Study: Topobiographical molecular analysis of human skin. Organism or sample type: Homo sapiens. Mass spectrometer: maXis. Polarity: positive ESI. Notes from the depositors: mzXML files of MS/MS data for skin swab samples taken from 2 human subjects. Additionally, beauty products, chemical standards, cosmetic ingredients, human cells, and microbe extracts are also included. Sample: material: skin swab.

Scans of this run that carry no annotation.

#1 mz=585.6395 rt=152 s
m/z	intensidad
102.0543	8
110.0694	6
129.1032	16
186.1230	8
221.0792	6
253.0914	6
281.1340	6
283.1520	7
352.1722	6
391.1782	8
438.2202	6
476.8012	6
583.1967	11
585.6368	100

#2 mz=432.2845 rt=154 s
m/z	intensidad
133.0852	22
177.1110	23
191.0638	5
219.1213	5
221.1371	11
225.1603	5
299.0795	5
303.0738	8
309.1907	6
327.1992	13
371.2234	11
397.2453	6
415.2533	100
416.2530	32

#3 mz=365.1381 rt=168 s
m/z	intensidad
106.0421	8
115.0582	8
123.0407	14
130.0645	7
167.0677	34
178.1321	9
199.0688	9
211.1373	8
215.1282	8
227.1723	8
267.0699	10
349.1822	8
353.1725	8
365.1339	100

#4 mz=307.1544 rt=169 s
m/z	intensidad
95.0807	76
107.0683	69
138.0608	69
167.0663	62
167.1058	72
209.1458	66
223.0916	86
234.0813	100
243.0901	69
251.0841	66
262.0770	66
274.1605	69
289.1435	66
291.1896	72

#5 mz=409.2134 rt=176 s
m/z	intensidad
113.0268	18
124.0476	9
129.0212	9
131.0364	19
147.0339	10
209.1168	12
246.0820	10
247.0831	100
247.1238	10
248.0883	20
265.0910	45
363.2088	16
407.1956	13
409.2122	12

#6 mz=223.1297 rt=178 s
m/z	intensidad
107.0457	7
109.0651	7
124.0500	7
147.0444	8
147.1120	8
163.1313	50
167.1027	7
191.0859	7
206.1264	8
207.1230	7
214.1200	7
215.1255	7
221.1152	8
223.1298	100

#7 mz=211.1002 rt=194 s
m/z	intensidad
99.0430	3
105.0323	57
106.0353	6
133.1023	2
149.0587	100
149.0919	3
150.0620	15
151.0706	3

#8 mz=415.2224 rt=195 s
m/z	intensidad
133.0857	12
147.0782	6
166.0890	6
167.0665	17
167.1129	6
169.0719	6
177.1111	6
178.1136	8
209.1184	7
220.0818	7
233.0773	100
234.0773	11
251.0842	8
359.1459	6

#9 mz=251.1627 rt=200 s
m/z	intensidad
108.0807	7
113.1088	8
125.0950	7
145.1016	7
147.1117	8
159.0647	7
187.0615	7
208.0516	7
213.1323	7
220.1582	7
233.1283	7
235.1216	8
249.1062	10
251.1597	100

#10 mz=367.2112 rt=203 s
m/z	intensidad
113.9797	8
186.0597	8
189.0247	8
203.0268	8
209.0683	9
222.0891	8
223.1273	8
251.1270	33
309.1680	10
310.1675	8
353.1927	8
365.1353	100
365.1920	29
367.2065	55

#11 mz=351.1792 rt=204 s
m/z	intensidad
118.0459	20
134.0903	20
187.0425	21
208.0660	20
235.0936	57
269.0587	23
277.1002	32
290.1420	25
293.1324	48
315.1538	21
333.2055	24
349.1551	26
349.1942	26
351.1746	100

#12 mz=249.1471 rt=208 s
m/z	intensidad
96.0505	5
105.0318	10
113.0919	5
124.0809	5
160.9964	6
171.1127	5
175.0779	5
193.1442	5
202.0307	6
205.0971	5
229.0974	6
238.0913	6
247.1303	9
249.1441	100

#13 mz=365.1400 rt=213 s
m/z	intensidad
150.0636	8
181.1192	6
195.0943	9
195.1249	7
235.1180	6
255.0534	6
277.1511	6
289.0730	6
302.1956	6
308.9937	8
309.1754	6
363.1764	22
363.2189	6
365.1358	100

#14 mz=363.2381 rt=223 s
m/z	intensidad
119.0873	49
125.0885	49
155.1077	53
158.0934	45
163.0759	100
167.0769	45
197.0822	51
206.0892	47
215.1195	45
228.1173	49
247.0944	55
262.1188	45
285.1350	47
361.1592	64

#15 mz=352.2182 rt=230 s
m/z	intensidad
129.0733	21
131.0823	21
141.0883	22
173.1052	20
177.0908	22
189.0957	25
209.8249	24
211.1488	20
276.1987	26
290.6842	24
304.2104	20
323.0863	20
327.1427	21
352.2179	100

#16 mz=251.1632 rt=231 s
m/z	intensidad
105.0330	14
123.0841	7
131.9714	7
147.1166	7
149.0958	6
177.0934	7
191.1053	7
206.1261	7
217.1332	6
233.0714	7
235.0820	7
249.1426	30
249.1878	7
251.1592	100

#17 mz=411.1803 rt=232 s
m/z	intensidad
125.0996	3
143.1056	3
147.0901	3
149.0934	3
167.0974	3
217.0815	100
218.0858	13
219.0923	6
223.0741	5
283.0974	3
287.0533	3
299.1343	3
305.0600	4
311.1276	4

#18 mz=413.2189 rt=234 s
m/z	intensidad
93.0656	32
99.0787	30
163.0311	28
211.0161	33
211.1316	29
214.1176	32
217.0831	62
221.1508	28
228.1234	41
295.1829	29
316.1043	32
342.2365	30
349.3533	29
411.1682	100

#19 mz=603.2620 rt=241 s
m/z	intensidad
114.9837	7
130.0827	9
145.1029	13
173.1341	8
188.1074	8
307.1862	10
365.1337	100
366.1396	12
367.1365	11
367.1875	9
381.1531	9
443.9296	9
454.0571	9
472.2666	9

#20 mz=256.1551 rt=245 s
m/z	intensidad
105.0318	15
117.0904	9
163.0745	100
164.0777	11
197.0860	2
239.1258	5

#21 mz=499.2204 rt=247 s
m/z	intensidad
125.0195	5
127.0708	5
137.0534	5
178.0658	5
261.1091	100
262.1104	16
291.1952	5
376.6635	6
383.2010	5
391.2368	6
398.1450	6
443.1922	5
464.3049	6
490.7764	5

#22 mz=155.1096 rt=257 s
m/z	intensidad
95.0514	6
99.0416	6
105.0657	7
106.0031	8
109.1002	100
110.0719	7
110.1036	11
113.0580	7
119.0851	7
137.0950	21

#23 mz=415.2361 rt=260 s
m/z	intensidad
105.0677	7
107.0839	9
136.0868	8
153.0871	11
171.1022	10
189.1098	21
227.1263	23
228.1278	9
361.2303	10
363.2378	10
379.2472	7
399.2366	8
399.2724	7
415.2310	100

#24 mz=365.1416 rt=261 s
m/z	intensidad
107.0806	22
137.0976	23
177.1649	21
183.0373	24
183.0584	21
195.1415	32
201.0795	30
219.0888	38
237.1025	39
268.0977	22
279.1572	23
309.2139	23
345.1939	33
363.2082	100

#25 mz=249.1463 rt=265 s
m/z	intensidad
94.0618	8
111.0797	8
111.1175	11
135.1169	8
136.9697	8
151.0077	10
151.1117	8
194.1209	9
197.0432	8
215.1283	11
225.0409	9
247.0898	10
247.1295	12
249.1428	100

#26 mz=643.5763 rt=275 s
m/z	intensidad
123.1180	5
165.1573	4
183.1713	7
240.2308	100
241.2324	29
242.2344	7
301.2806	33
302.2850	5
322.1949	5
343.2937	91
344.2967	21
345.2904	9
442.1124	5
551.1733	5

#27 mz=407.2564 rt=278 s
m/z	intensidad
95.0613	8
109.0647	8
121.0370	8
155.1004	9
171.0787	9
180.0264	8
237.0953	8
296.8588	8
301.6808	9
386.2529	9
389.2129	9
405.2222	14
405.2594	23
407.2503	100

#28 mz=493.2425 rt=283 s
m/z	intensidad
133.0908	6
263.1338	6
265.1404	7
271.1666	5
349.2381	5
353.0905	6
359.2627	6
389.1399	7
455.2630	9
456.2751	5
461.1936	5
475.2871	6
491.2637	7
493.2401	100

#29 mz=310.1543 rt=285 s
m/z	intensidad
103.0505	49
115.0565	38
133.0618	37
137.0587	58
138.0638	35
147.0434	72
147.0796	37
161.0565	50
178.0757	58
201.0878	38
235.0719	47
267.0972	52
277.1220	81
310.1537	100

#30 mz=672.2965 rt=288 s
m/z	intensidad
124.0788	14
130.9958	14
137.0896	14
161.0937	16
166.1274	16
179.0036	14
207.1380	20
245.1449	14
271.1632	17
361.2249	14
425.7753	16
584.5866	14
669.2814	19
672.2971	100

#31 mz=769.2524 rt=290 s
m/z	intensidad
170.1101	10
208.0689	9
335.2176	100
336.2208	27
336.2550	11
337.1040	61
337.2249	10
338.1048	26
375.8845	9
382.0722	10
455.1300	35
456.1383	17
457.1484	13
574.3256	9

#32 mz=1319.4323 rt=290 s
m/z	intensidad
105.0696	9
145.1052	7
175.1121	7
219.1347	8
277.1842	9
408.7795	8
425.0824	10
440.1043	31
455.1280	100
456.1342	12
887.2763	43
888.2662	14
889.2665	11
1099.6460	8

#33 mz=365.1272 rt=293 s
m/z	intensidad
110.0718	76
121.0611	100
157.0752	76
201.1473	88
207.2096	88
231.0999	84
276.1294	76
291.2032	76
322.0779	76
335.2002	80
363.1809	92

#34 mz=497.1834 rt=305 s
m/z	intensidad
135.0754	100
143.1054	80
161.1343	49
167.0735	51
177.1070	51
209.1128	92
250.0019	51
283.1848	51
337.1078	90
413.2745	53
434.0907	57
450.1387	59
477.2792	57
479.2749	86

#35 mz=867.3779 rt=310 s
m/z	intensidad
133.0702	4
181.0993	3
268.2619	10
269.2624	5
285.1701	4
371.3309	8
389.2419	3
437.1969	4
453.1658	100
454.1702	28
455.1625	16
637.3843	4
713.9426	4
730.4681	4

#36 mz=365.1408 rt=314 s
m/z	intensidad
177.1332	6
214.1729	6
220.0523	6
229.1906	6
275.1963	6
276.2010	10
284.1522	7
309.2525	7
329.2102	6
353.1950	6
363.1636	10
363.2294	4
365.1363	100

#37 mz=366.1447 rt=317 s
m/z	intensidad
94.0637	74
149.0280	100
163.1124	78
171.1152	93
181.1273	85
212.0976	85
226.0831	89
247.2043	78
252.1186	81
275.1943	85
276.2154	81
286.2844	78
323.0727	100
349.2679	78

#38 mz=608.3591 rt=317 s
m/z	intensidad
161.0697	10
177.1042	8
187.1515	8
266.2086	13
335.2185	9
363.2117	11
365.1341	100
366.1414	30
367.1427	11
383.2638	8
393.2099	8
444.3319	8
460.3232	8
485.3087	11

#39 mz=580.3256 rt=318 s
m/z	intensidad
252.1629	10
263.1468	8
335.2190	64
336.2191	22
337.1024	100
337.1994	10
337.2310	27
338.1062	8
338.1443	8
367.0068	9
397.7013	8
544.4134	8
562.3773	8
578.3382	21

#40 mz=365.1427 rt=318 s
m/z	intensidad
130.0645	60
135.0429	54
162.1033	44
166.0839	44
167.0872	44
193.1264	79
195.0944	54
210.0295	49
232.1226	56
262.8049	58
297.2050	47
311.2275	49
350.3089	56
363.2195	100

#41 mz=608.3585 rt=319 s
m/z	intensidad
133.0770	7
142.9768	9
178.9877	7
339.1832	8
347.1864	8
360.2469	8
365.1334	100
365.2316	8
366.1347	44
367.1380	19
402.2657	7
435.2301	7
521.3566	8
571.3477	11

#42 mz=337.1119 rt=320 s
m/z	intensidad
221.1140	15
249.1755	16
278.1052	13
291.2031	14
292.1301	13
303.1918	14
315.2246	16
317.2222	13
335.2168	100

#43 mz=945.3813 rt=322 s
m/z	intensidad
149.0580	20
160.9883	7
178.9996	6
215.0206	6
285.0617	10
327.0525	6
353.1628	6
371.0780	7
527.2328	8
631.2589	100
632.2617	42
633.2670	8
649.2684	32
650.2708	7

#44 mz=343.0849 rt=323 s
m/z	intensidad
105.0320	83
149.0589	100
150.9845	18
163.0733	33
195.0101	10
214.9846	12
265.0117	19
267.0172	21
283.0236	23
284.0296	10
285.0180	10
287.0197	10
341.0826	18
343.0814	56

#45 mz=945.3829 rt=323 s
m/z	intensidad
149.0591	17
160.9891	6
178.9986	10
223.0281	6
267.0523	15
309.0388	7
371.0740	9
389.0818	7
527.2377	7
631.2612	100
632.2653	44
633.2643	18
649.2708	22
650.2778	14

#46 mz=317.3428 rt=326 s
m/z	intensidad
105.0332	26
106.0353	5
123.1152	2
141.0932	3
148.1290	2
149.0590	100
150.0627	26
151.0650	5
159.9689	2
199.1279	2
245.2257	2
263.2346	2
299.2568	2

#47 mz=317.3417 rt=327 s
m/z	intensidad
105.0318	19
106.0413	7
111.1122	4
119.0852	4
149.0589	100
150.0607	15
161.1277	4
179.1739	4
189.1614	4
243.2173	4
245.1591	4
245.2204	11
299.2553	10
300.2581	4

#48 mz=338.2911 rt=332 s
m/z	intensidad
97.0684	44
111.8943	30
123.0379	33
136.9209	35
145.0670	37
191.0996	33
191.1408	33
280.2281	54
304.2384	32
317.1764	33
321.2584	100
323.1171	44
323.2064	32
336.2152	41

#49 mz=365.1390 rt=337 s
m/z	intensidad
135.1144	3
137.1325	3
157.1074	3
193.1524	3
199.1809	3
209.1192	3
219.2005	3
222.0444	3
275.2049	3
291.1418	3
341.2217	5
353.1760	3
363.1558	100
365.1365	41

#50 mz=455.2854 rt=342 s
m/z	intensidad
129.0960	6
155.9833	6
187.1679	6
199.1083	6
266.1125	47
267.1151	7
271.1863	7
313.2337	6
371.1642	8
396.1644	8
416.0718	6
421.3361	6
446.1862	6
455.2834	100

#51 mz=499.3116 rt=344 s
m/z	intensidad
105.0678	9
133.0862	11
141.1167	9
165.1295	10
182.1132	9
184.0738	14
252.1336	10
261.1026	11
266.1133	11
345.2073	11
362.1588	10
496.3410	11
497.3125	12
499.3083	100

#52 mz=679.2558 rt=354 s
m/z	intensidad
296.9926	6
308.1905	7
317.0381	8
337.1043	98
337.1636	8
337.1943	8
338.1081	25
352.7281	8
365.1330	100
366.1371	19
495.6734	6
511.8040	6
528.9196	6
677.3331	12

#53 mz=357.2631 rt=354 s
m/z	intensidad
105.0322	27
163.0742	100
357.2592	16

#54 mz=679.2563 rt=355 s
m/z	intensidad
141.1165	10
157.1049	9
241.0637	8
311.2411	8
335.1832	9
337.1029	100
338.1068	15
339.1754	8
365.0320	8
365.1323	81
366.1411	18
491.3224	9
535.3304	8
567.3188	8

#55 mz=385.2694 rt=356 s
m/z	intensidad
130.0485	6
138.0858	26
139.0869	7
147.1165	7
170.1177	5
196.0932	69
197.0950	9
271.1203	7
279.1569	6
294.1483	7
352.2424	6
356.2088	6
383.2435	6
385.2651	100

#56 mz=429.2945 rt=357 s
m/z	intensidad
141.0913	7
143.1028	7
165.0937	7
181.0897	7
182.1100	15
196.0969	19
241.1503	10
271.2417	8
349.1310	11
350.1376	12
367.1427	23
393.2607	8
397.2956	9
429.2906	100

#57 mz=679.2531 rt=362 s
m/z	intensidad
171.1099	8
173.1288	6
204.0933	6
274.9677	8
333.1974	6
337.1051	37
338.1052	15
365.1358	100
366.1348	10
367.1361	15
369.2419	8
489.3595	6
584.2310	7
677.3774	9

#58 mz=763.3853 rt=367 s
m/z	intensidad
146.9804	2
221.0533	4
321.1395	6
365.1352	17
366.1396	2
421.2317	100
422.2346	27
423.2366	5
435.0847	2

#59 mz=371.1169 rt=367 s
m/z	intensidad
105.0318	68
106.0365	9
163.0728	39
164.0750	11
176.0051	7
219.0123	6
268.2636	6
280.2278	6
293.0275	8
309.0899	11
310.0978	11
368.1427	9
369.1364	11
371.1146	100

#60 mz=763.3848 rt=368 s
m/z	intensidad
146.9796	3
221.0549	4
321.1414	5
365.1335	13
421.2306	100
422.2340	18
423.2331	6
435.0899	3
437.0827	2

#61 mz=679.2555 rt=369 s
m/z	intensidad
131.0799	6
133.0804	6
137.0928	6
155.0903	6
168.1036	6
253.1927	6
337.1013	60
337.1909	6
338.1142	16
365.1335	100
365.9024	6
366.1379	19
400.6558	7
501.2657	6

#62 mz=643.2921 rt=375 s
m/z	intensidad
133.0861	12
142.1174	6
151.1102	7
171.1384	7
255.2406	6
281.9343	8
301.1365	8
335.1573	7
365.1341	100
366.1385	30
391.7638	6
467.2974	6
589.5720	7
623.4515	11

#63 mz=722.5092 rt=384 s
m/z	intensidad
126.0709	11
228.9738	11
247.2010	14
335.2626	16
365.1357	18
379.1479	12
398.2481	11
437.1855	16
535.3307	13
579.1622	12
659.0479	15
705.4813	16
706.4835	19
722.5020	100

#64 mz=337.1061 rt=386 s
m/z	intensidad
121.1025	8
165.0859	10
177.1277	8
192.1038	8
296.1636	8
299.2338	9
319.2838	7
337.1051	100

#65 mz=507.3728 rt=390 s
m/z	intensidad
102.0660	16
177.1096	27
210.1157	20
414.7590	18
415.2509	18
429.3203	16
498.8546	42
499.3530	31
499.8467	13
500.8361	13
501.3287	28
505.3800	14
505.8632	32
507.3672	100

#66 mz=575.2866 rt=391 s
m/z	intensidad
105.0326	7
133.0863	6
149.0580	5
163.0748	12
193.0892	6
221.1157	5
239.0851	4
341.0985	4
455.3322	8
495.3804	4
496.4214	6
573.3757	4
573.4166	6
575.2816	100

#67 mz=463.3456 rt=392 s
m/z	intensidad
134.0903	21
169.1908	15
257.2493	17
362.2240	19
371.2375	16
373.2112	21
453.8282	21
454.8275	100
455.3282	59
455.8306	15
457.3065	45
457.8036	15
461.2770	27
463.3405	75

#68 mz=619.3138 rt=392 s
m/z	intensidad
121.1025	6
142.9373	10
177.1093	7
243.1260	9
265.1017	7
365.1444	7
499.3572	30
500.3690	11
539.3538	10
615.4997	7
616.4658	7
617.1746	8
617.2949	6
619.3090	100

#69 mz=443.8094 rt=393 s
m/z	intensidad
133.0854	29
210.1193	30
221.1328	28
340.2067	39
349.2117	23
432.8168	42
433.3136	57
433.8110	26
435.2944	69
435.7960	26
436.2888	28
441.8268	35
442.3083	27
443.8049	100

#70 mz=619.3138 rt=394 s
m/z	intensidad
133.0219	3
142.9394	6
151.0296	3
265.1010	3
283.1067	4
309.1281	4
455.3297	3
499.3634	14
500.3553	3
515.3472	5
536.3411	3
539.3407	4
616.4814	3
619.3080	100

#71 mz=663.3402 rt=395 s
m/z	intensidad
142.9363	3
177.1123	3
265.1004	5
281.0945	3
362.3932	2
365.1408	2
543.3815	18
544.3898	6
545.3992	2
559.4027	2
562.3970	3
563.3995	3
583.4442	2
663.3332	100

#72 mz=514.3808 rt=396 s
m/z	intensidad
133.0857	11
177.1108	11
221.1341	12
406.2525	13
414.7591	12
415.2638	12
417.2424	13
495.3874	26
505.8593	41
506.3671	22
508.3359	25
508.8400	13
512.4119	79
514.3751	100

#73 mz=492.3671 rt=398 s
m/z	intensidad
133.0823	21
177.1097	18
257.2429	19
301.2701	15
327.2046	16
384.2347	26
393.2522	17
483.8496	100
484.3496	68
485.3522	15
486.3268	35
486.8290	13
489.3245	18
492.3640	86

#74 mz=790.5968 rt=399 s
m/z	intensidad
133.0832	6
177.1127	3
221.1375	3
252.1311	3
353.2272	3
466.8080	2
494.2933	2
570.2640	3
693.4735	6
695.4884	3
773.5652	8
774.5645	6
775.5815	4
790.5872	100

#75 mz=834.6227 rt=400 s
m/z	intensidad
129.0575	3
175.0911	3
187.1106	3
267.1640	4
341.2588	3
499.3430	6
521.1296	3
607.3882	3
635.3758	3
712.6575	3
817.5841	8
818.5858	3
819.6061	3
834.6181	100

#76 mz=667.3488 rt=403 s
m/z	intensidad
105.0351	8
179.1419	7
303.1329	7
325.1987	73
326.1996	14
345.2238	9
365.1332	99
366.1407	27
367.1342	11
466.2753	9
659.9583	8
663.4654	70
664.4691	100
665.4767	40

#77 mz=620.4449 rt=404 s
m/z	intensidad
170.1230	9
197.7861	8
222.2253	7
239.1662	7
245.1310	7
283.2604	8
285.2726	7
300.9147	8
305.2134	7
324.1791	8
347.1530	7
494.8238	10
617.4905	20
620.4406	100

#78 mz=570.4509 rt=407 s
m/z	intensidad
133.0868	6
177.1097	11
221.1367	13
265.1619	8
271.2600	13
315.2872	15
371.2256	38
372.2402	8
509.4023	6
551.4528	9
553.4283	100
554.4357	29
555.4427	8
570.4544	91

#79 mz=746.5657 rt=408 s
m/z	intensidad
133.0871	6
161.1025	3
177.1106	5
201.1192	3
221.1315	5
265.1613	4
283.2642	3
309.1935	3
315.2897	4
547.3315	3
729.5409	14
730.5367	8
739.0049	4
746.5624	100

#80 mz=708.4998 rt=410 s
m/z	intensidad
196.9512	14
227.1577	13
283.2587	17
285.1823	15
353.1730	13
361.2064	13
365.1328	54
383.1872	14
385.1678	13
634.3568	13
704.5323	21
705.5442	21
706.4778	13
708.4951	100

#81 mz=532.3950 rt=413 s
m/z	intensidad
119.0872	55
156.0104	40
165.1192	40
199.1248	43
283.2578	40
337.1063	43
421.2457	43
451.3507	36
453.3027	43
472.3178	43
511.3089	47
529.3546	100
529.4305	34
530.3459	55

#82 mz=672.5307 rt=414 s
m/z	intensidad
115.1100	14
117.0877	13
133.0836	11
134.0881	8
149.0546	8
173.1515	37
231.1947	33
233.1761	12
289.2359	9
655.4921	28
656.4860	9
669.3267	11
669.4419	9
672.5243	100

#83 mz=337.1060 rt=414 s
m/z	intensidad
335.2222	4
337.1032	100

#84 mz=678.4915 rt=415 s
m/z	intensidad
133.0793	17
155.0708	20
243.1491	16
283.2619	29
287.2102	16
337.1077	31
338.1018	23
339.1759	16
365.1334	55
366.1319	28
389.2576	16
665.3978	16
669.4504	16
678.4894	100

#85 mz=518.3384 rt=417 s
m/z	intensidad
113.1321	7
177.0865	8
177.1120	6
239.1437	9
272.2577	7
352.2501	6
421.3509	100
421.9888	6
422.3549	26
423.3491	11
438.3790	39
439.3813	14
443.3316	7
515.3632	8

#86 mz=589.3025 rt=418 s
m/z	intensidad
142.9377	6
143.9866	7
173.0739	7
245.1280	6
249.1568	8
255.2092	7
275.1195	7
282.1183	7
341.1781	8
393.2177	10
469.3471	10
485.3408	12
587.3707	10
589.2977	100

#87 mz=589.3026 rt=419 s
m/z	intensidad
124.0789	5
199.0904	6
212.1122	5
239.0833	7
243.1183	6
276.1528	5
342.2000	5
465.3791	11
469.3522	11
485.3446	6
510.4393	11
549.3606	5
586.4175	5
589.2993	100

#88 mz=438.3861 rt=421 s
m/z	intensidad
133.0854	27
151.0971	5
177.1093	7
183.2091	6
193.1609	4
195.1212	10
227.2340	7
239.1474	47
240.1498	10
271.2593	18
315.2859	6
421.3520	100
422.3550	40
423.3566	15

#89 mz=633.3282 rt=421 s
m/z	intensidad
177.1126	10
239.0844	5
243.1265	6
298.1655	7
311.3058	6
513.3742	10
553.4253	6
622.9315	9
623.4402	10
625.9347	6
630.2386	16
631.2359	6
631.4493	10
633.3241	100

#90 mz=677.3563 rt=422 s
m/z	intensidad
168.1117	4
199.1251	4
239.0882	8
283.1110	5
309.1304	6
337.1051	14
365.1368	22
366.1369	8
445.2711	5
557.4026	17
558.4043	12
575.4226	5
675.4604	7
677.3531	100

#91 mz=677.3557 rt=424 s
m/z	intensidad
301.1804	4
323.8965	5
337.1030	13
338.1073	5
365.1312	36
366.1324	7
415.2527	5
557.4048	23
558.4064	8
576.4191	8
597.4536	11
598.4581	7
675.4663	10
677.3493	100
